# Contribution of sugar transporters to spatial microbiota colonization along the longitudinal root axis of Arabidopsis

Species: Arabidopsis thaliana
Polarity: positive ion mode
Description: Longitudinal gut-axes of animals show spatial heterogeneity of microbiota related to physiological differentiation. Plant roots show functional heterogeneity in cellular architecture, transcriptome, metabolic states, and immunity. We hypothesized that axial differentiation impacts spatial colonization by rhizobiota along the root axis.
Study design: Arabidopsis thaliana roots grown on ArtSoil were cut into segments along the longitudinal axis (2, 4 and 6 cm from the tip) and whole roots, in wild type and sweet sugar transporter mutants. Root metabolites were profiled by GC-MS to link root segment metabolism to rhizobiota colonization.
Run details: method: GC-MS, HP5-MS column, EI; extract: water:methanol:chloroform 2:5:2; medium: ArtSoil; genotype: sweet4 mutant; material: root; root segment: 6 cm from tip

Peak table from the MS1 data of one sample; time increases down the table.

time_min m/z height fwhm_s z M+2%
23.32 146.1 5.7e3 2 - -
23.32 457.4 4.4e3 2 1 13
23.32 175.1 4.4e3 3 - -
23.32 137.1 3.6e3 3 - -
23.32 229.1 3.4e3 2 - -
23.32 201.1 3.4e3 2 - -
23.32 158.0 3.3e3 3 - -
23.32 199.1 3.2e3 2 - -
23.32 185.1 3.1e3 3 - -
23.32 118.0 2.4e3 3 - -
23.32 159.1 1.3e4 2 - -
23.32 123.1 5.3e3 3 - -
23.32 157.0 4.6e3 3 - -
23.32 215.1 4.3e3 3 - -
23.32 132.0 4.0e3 3 - -
23.32 315.1 3.0e3 3 - -
23.32 174.1 2.8e3 2 - -
23.32 144.0 2.8e3 3 - -
23.32 136.0 2.8e3 3 - -
23.32 162.1 2.7e3 3 - -
23.32 122.1 2.6e3 3 - -
23.33 259.1 6.2e3 2 - -
23.33 173.1 5.2e3 2 - -
23.33 273.1 3.3e3 2 - -
23.33 247.2 3.2e3 2 - -
23.33 289.2 3.1e3 2 - -
23.33 257.1 1.6e4 2 - -
23.33 232.1 1.4e4 2 - -
23.33 258.1 1.4e4 2 - -
23.33 233.1 4.9e3 3 - -
23.33 155.1 4.6e3 2 - -
23.33 245.1 3.0e3 3 - -
23.33 171.0 3.0e3 3 - -
23.33 231.1 3.0e3 3 - -
23.33 243.1 5.7e3 2 - -
23.33 169.1 4.6e3 3 - -
23.33 362.1 3.8e3 2 - -
23.33 271.1 3.5e3 2 - -
23.33 230.1 2.6e3 4 - -
23.33 319.1 2.5e3 3 - -
23.34 361.2 8.0e3 2 - -
23.51 122.0 2.5e3 3 - -
23.51 140.1 2.5e3 3 - -
23.51 71.1 9.4e3 3 - -
23.51 171.1 5.6e3 2 - -
23.51 163.1 5.3e3 3 - -
23.51 229.1 4.0e3 2 - -
23.51 212.1 2.9e3 2 - -
23.51 240.1 2.9e3 3 - -
23.51 345.2 2.7e3 2 - -
23.51 172.1 2.6e3 2 - -
23.51 92.0 2.5e3 3 - -
23.52 159.1 2.1e4 2 - -
23.52 145.1 1.9e4 2 - -
23.52 119.1 1.7e4 2 - -
23.52 97.1 1.6e4 3 - -
23.52 107.1 1.6e4 2 - -
23.52 95.1 1.5e4 2 - -
23.52 105.1 1.5e4 2 - -
23.52 93.1 1.3e4 2 - -
23.52 139.1 1.3e4 2 - -
23.52 213.1 1.2e4 2 - -
23.52 121.1 1.2e4 2 - -
23.52 91.0 1.2e4 2 - -
23.52 143.1 1.1e4 2 - -
23.52 161.1 1.1e4 2 - -
23.52 173.1 9.4e3 2 - -
23.52 67.1 9.3e3 3 - -
23.52 215.2 8.8e3 2 - -
23.52 157.1 8.5e3 2 - -
23.52 117.0 8.1e3 5 - -
23.52 343.2 8.0e3 3 - -
23.52 123.1 7.8e3 2 - -
23.52 199.1 6.9e3 2 - -
23.52 189.1 6.9e3 2 - -
23.52 254.1 6.8e3 3 - -
23.52 271.2 6.4e3 3 - -
23.52 155.0 5.8e3 3 - -
23.52 211.1 5.6e3 3 - -
23.52 372.3 5.4e3 2 1 17
23.52 185.1 5.3e3 2 - -
23.52 160.1 5.3e3 2 - -
23.52 239.1 5.1e3 3 - -
23.52 169.1 5.1e3 3 - -
23.52 197.1 5.0e3 3 - -
23.52 228.2 4.5e3 2 - -
23.52 82.1 4.4e3 3 - -
23.52 175.1 4.3e3 3 - -
23.52 214.1 4.1e3 2 - -
23.52 353.3 2.9e3 2 - -
23.52 183.1 2.8e3 3 - -
23.52 216.1 2.7e3 2 - -
23.52 174.1 2.6e3 2 - -
23.52 309.2 2.5e3 2 - -
23.52 98.1 2.5e3 4 - -
23.52 162.0 2.5e3 3 - -
23.52 136.1 2.4e3 3 - -
23.52 81.1 2.4e4 2 - -
23.52 379.3 1.3e4 2 1 7
23.52 351.3 1.3e4 2 - -
23.52 109.1 1.1e4 2 - -
23.52 130.1 9.6e3 2 - -
23.52 354.3 8.5e3 2 - -
23.52 120.1 7.0e3 2 - -
23.52 352.3 5.3e3 2 - -
23.52 158.1 5.3e3 2 - -
23.52 227.1 5.2e3 2 - -
23.52 146.1 5.2e3 3 - -
23.52 201.1 4.9e3 2 - -
23.52 132.0 4.8e3 3 - -
23.52 187.1 4.8e3 2 - -
23.52 469.4 4.6e3 2 - -
23.52 137.1 4.5e3 3 - -
23.52 344.2 4.3e3 2 - -
23.52 241.1 4.1e3 2 - -
23.52 144.1 3.9e3 2 - -
23.52 110.1 3.6e3 3 - -
23.52 108.1 3.5e3 3 - -
23.52 94.0 3.5e3 2 - -
23.52 225.1 2.9e3 2 - -
23.52 196.0 2.9e3 3 - -
23.52 295.2 2.7e3 2 - -
23.52 273.1 2.6e3 2 - -
23.52 118.0 2.6e3 3 - -
23.52 296.2 2.5e3 2 - -
23.52 141.0 2.4e3 4 - -
23.52 355.3 1.4e4 2 1 13
23.52 243.2 4.9e3 3 - -
23.52 106.0 3.9e3 3 - -
23.52 181.0 2.5e3 3 - -
23.66 155.1 3.1e3 3 - -
23.67 129.0 1.7e4 2 - -
23.67 169.0 1.6e4 2 1 16
23.67 204.1 8.7e3 10 - -
23.67 233.1 6.0e3 2 - -
23.67 189.0 5.2e3 3 - -
23.67 245.1 4.9e3 2 - -
23.67 257.1 4.2e3 3 - -
23.67 304.1 3.1e3 2 - -
23.67 261.1 2.8e3 2 - -
23.67 260.1 2.7e3 2 - -
23.67 232.1 2.0e4 2 - -
23.67 218.1 1.9e4 3 - -
23.67 103.0 1.7e4 3 - -
23.67 243.1 1.4e4 2 1 -
23.67 271.1 1.3e4 2 1 19
23.67 117.0 9.0e3 3 - -
23.67 219.1 8.5e3 3 1 -
23.67 306.1 5.5e3 2 - -
23.67 157.0 4.7e3 3 - -
23.67 229.1 4.5e3 2 - -
23.67 203.1 4.2e3 3 - -
23.67 334.1 3.9e3 2 1 20
23.67 332.1 3.2e3 3 - -
23.67 230.1 3.1e3 2 - -
23.67 216.0 3.1e3 2 - -
23.67 305.1 7.3e3 2 - -
23.67 320.1 7.0e3 2 - -
23.67 262.1 6.0e3 2 - -
23.67 319.1 5.1e3 3 - -
23.67 231.1 4.9e3 2 - -
23.67 307.1 2.4e3 2 1 -
23.68 346.1 4.1e3 3 - -
23.68 104.0 2.7e3 4 - -
23.68 460.2 2.6e3 2 1 -
23.68 318.1 2.5e3 4 - -
23.68 205.1 7.3e3 3 - -
23.68 206.1 2.8e3 6 - -
23.68 358.0 2.8e3 3 - -
23.69 295.1 9.5e3 3 1 27
23.69 430.1 8.0e3 3 - -
23.69 342.0 3.5e3 4 - -
23.69 505.1 2.7e3 2 1 18
23.70 429.1 1.7e4 3 - -
23.70 503.1 6.8e3 2 1 -
23.70 369.1 5.4e3 3 - -
23.70 431.1 5.5e3 3 1 17
23.70 415.0 3.1e3 3 - -
23.70 401.0 2.7e3 3 1 -
23.74 483.4 2.4e3 2 1 19
23.90 482.4 3.2e3 2 1 -
23.91 287.2 1.0e4 2 - -
23.91 273.2 1.0e4 2 - -
23.91 227.1 9.7e3 2 - -
23.91 235.2 8.5e3 2 1 12
23.91 234.2 7.8e3 2 - -
23.91 196.1 7.5e3 2 - -
23.91 156.1 7.3e3 3 - -
23.91 216.2 6.4e3 2 - -
23.91 186.1 5.9e3 2 - -
23.91 89.0 5.1e3 3 - -
23.91 269.1 4.3e3 4 - -
23.91 168.0 3.8e3 2 - -
23.91 198.1 3.3e3 3 - -
23.91 180.0 2.7e3 3 - -
23.91 166.1 2.7e3 2 - -
23.92 67.1 2.4e4 2 - -
23.92 177.1 2.3e4 2 - -
23.92 175.1 2.3e4 2 1 -
23.92 117.1 2.3e4 2 - -
23.92 215.2 2.3e4 2 - -
23.92 157.1 2.1e4 2 - -
23.92 137.1 1.9e4 2 - -
23.92 134.1 1.8e4 2 - -
23.92 199.1 1.8e4 2 - -
23.92 201.2 1.8e4 2 - -
23.92 355.3 1.8e4 2 - -
23.92 132.1 1.6e4 2 - -
23.92 106.1 1.6e4 2 - -
23.92 171.1 1.5e4 2 - -
23.92 144.1 1.5e4 2 - -
23.92 108.1 1.5e4 2 - -
23.92 185.1 1.5e4 2 - -
23.92 162.1 1.5e4 2 - -
23.92 122.1 1.5e4 2 - -
23.92 158.1 1.4e4 2 - -
23.92 125.1 1.4e4 2 - -
23.92 229.2 1.4e4 2 - -
23.92 261.2 1.3e4 2 1 12
23.92 214.1 1.3e4 2 - -
23.92 151.1 1.3e4 2 1 -
23.92 115.0 1.1e4 3 - -
23.92 136.1 1.1e4 2 - -
23.92 228.2 1.1e4 2 - -
23.92 368.4 1.0e4 2 1 -
23.92 302.3 9.6e3 2 - -
23.92 110.1 9.6e3 2 - -
23.92 241.2 9.4e3 2 - -
23.92 221.2 9.2e3 3 - -
23.92 193.1 9.1e3 4 - -
23.92 288.3 9.0e3 2 - -
23.92 231.2 8.3e3 2 - -
23.92 172.1 8.3e3 2 - -
23.92 204.1 7.9e3 3 - -
23.92 116.0 7.6e3 2 - -
23.92 183.1 6.5e3 3 - -
23.92 141.1 6.4e3 3 - -
23.92 128.1 6.0e3 2 - -
23.92 178.2 5.7e3 3 - -
23.92 142.1 5.7e3 3 - -
23.92 289.3 5.3e3 2 - -
23.92 301.2 5.2e3 2 - -
23.92 202.1 4.9e3 2 - -
23.92 484.4 4.8e3 3 - -
23.92 342.2 4.8e3 3 - -
23.92 188.1 4.6e3 2 - -
23.92 211.1 4.3e3 3 - -
23.92 153.1 4.2e3 2 - -
23.92 249.1 4.1e3 3 - -
23.92 243.1 3.9e3 3 - -
23.92 315.2 3.9e3 3 - -
23.92 250.1 3.8e3 3 - -
23.92 167.1 3.7e3 3 - -
23.92 61.0 3.7e3 3 - -
23.92 370.3 3.3e3 2 - -
23.92 284.2 3.2e3 3 - -
23.92 291.2 3.1e3 2 - -
23.92 154.0 2.9e3 3 - -
23.92 225.1 2.4e3 3 - -
23.92 155.1 2.3e4 2 - -
23.92 189.1 2.1e4 2 1 -
23.92 303.3 1.7e4 2 1 -
23.92 329.3 1.7e4 2 1 -
23.92 259.2 1.5e4 2 1 -
23.92 99.1 1.4e4 2 1 -
23.92 247.2 1.4e4 2 - -
23.92 174.1 1.3e4 2 - -
23.92 245.2 1.3e4 2 - -
23.92 187.1 1.3e4 2 - -
23.92 169.1 1.1e4 2 - -
23.92 197.1 1.1e4 2 - -
23.92 94.1 1.1e4 2 - -
23.92 274.2 1.0e4 2 - -
23.92 118.1 9.2e3 2 - -
23.92 179.1 9.0e3 3 - -
23.92 205.1 8.9e3 3 - -
23.92 200.1 8.7e3 2 - -
23.92 233.2 8.6e3 2 - -
23.92 181.1 8.0e3 2 - -
23.92 92.1 8.0e3 2 - -
23.92 219.1 7.8e3 3 - -
23.92 395.4 7.7e3 3 - -
23.92 139.1 7.4e3 3 - -
23.92 195.1 7.3e3 3 - -
23.92 101.0 6.9e3 3 - -
23.92 367.3 6.6e3 2 - -
23.92 182.1 6.2e3 2 - -
23.92 80.1 5.4e3 2 - -
23.92 345.2 4.7e3 2 - -
23.92 339.3 4.4e3 2 - -
23.92 246.2 4.2e3 2 - -
23.92 230.1 3.9e3 2 - -
23.92 68.1 3.7e3 2 - -
23.92 328.2 3.6e3 3 - -
23.92 138.1 3.6e3 2 - -
23.92 194.1 3.3e3 3 - -
23.92 184.1 3.1e3 3 - -
23.92 206.1 2.8e3 2 - -
23.92 212.1 2.5e3 2 - -
23.92 271.1 2.4e3 3 - -
23.92 354.3 1.3e4 2 - -
23.92 283.2 9.6e3 3 - -
23.92 353.3 5.0e3 2 - -
23.92 248.2 4.9e3 2 - -
23.92 104.0 4.3e3 3 - -
23.92 84.1 4.2e3 3 - -
23.92 239.1 4.0e3 3 - -
23.92 485.5 3.7e3 3 - -
23.92 170.1 3.3e3 3 - -
23.92 251.1 3.2e3 3 - -
23.92 222.1 3.0e3 3 - -
23.92 297.2 2.9e3 3 - -
23.92 285.2 2.4e3 3 - -
23.93 242.1 3.3e3 2 - -
24.01 215.1 3.9e3 3 - -
24.01 216.1 2.4e3 2 - -
24.36 221.1 8.4e3 8 1 -
24.37 295.1 2.8e3 6 1 -
24.42 484.4 3.7e3 3 1 12
24.66 357.1 3.5e3 3 1 -
24.66 221.1 1.7e4 3 1 19
24.67 355.1 1.3e4 3 - -
24.67 169.0 4.8e3 3 - -
24.67 503.1 3.4e3 3 1 -
24.67 429.1 9.2e3 3 1 -
24.67 129.0 6.6e3 5 - -
24.67 356.1 5.3e3 3 - -
24.67 205.1 5.1e3 4 - -
24.67 271.1 4.5e3 3 1 -
24.67 451.2 4.0e3 3 1 25
24.67 204.1 1.2e4 4 - -
24.67 437.2 6.0e3 3 1 23
24.67 295.1 5.7e3 3 1 29
24.67 319.1 2.8e3 3 - -
24.67 431.1 2.8e3 4 1 20
24.67 369.1 2.7e3 3 - -
24.68 243.1 3.3e3 4 - -
24.94 179.0 7.6e3 3 - -
24.94 85.1 4.6e3 4 - -
24.94 238.0 4.2e3 3 - -
24.94 236.1 8.9e3 2 - -
24.94 219.1 8.6e3 3 1 -
24.94 221.0 5.0e3 3 1 -
24.94 488.4 4.8e3 2 1 15
24.94 237.0 3.2e3 3 - -
24.95 71.1 6.1e3 4 - -
24.95 192.0 5.5e3 3 - -
25.26 97.1 3.0e3 1 - -
25.46 129.0 7.8e3 9 - -
25.47 67.0 2.8e3 110 - -
25.82 295.1 3.5e3 3 - -
25.82 430.1 2.7e3 4 - -
25.83 429.1 5.6e3 4 - -
25.83 221.1 1.1e4 4 1 18
25.83 355.1 8.2e3 4 1 -
25.84 357.0 2.6e3 4 - -
25.92 316.2 8.3e3 3 - -
25.93 175.1 3.2e3 5 - -
26.54 219.0 4.1e3 4 - -
26.55 576.5 2.7e3 3 - -
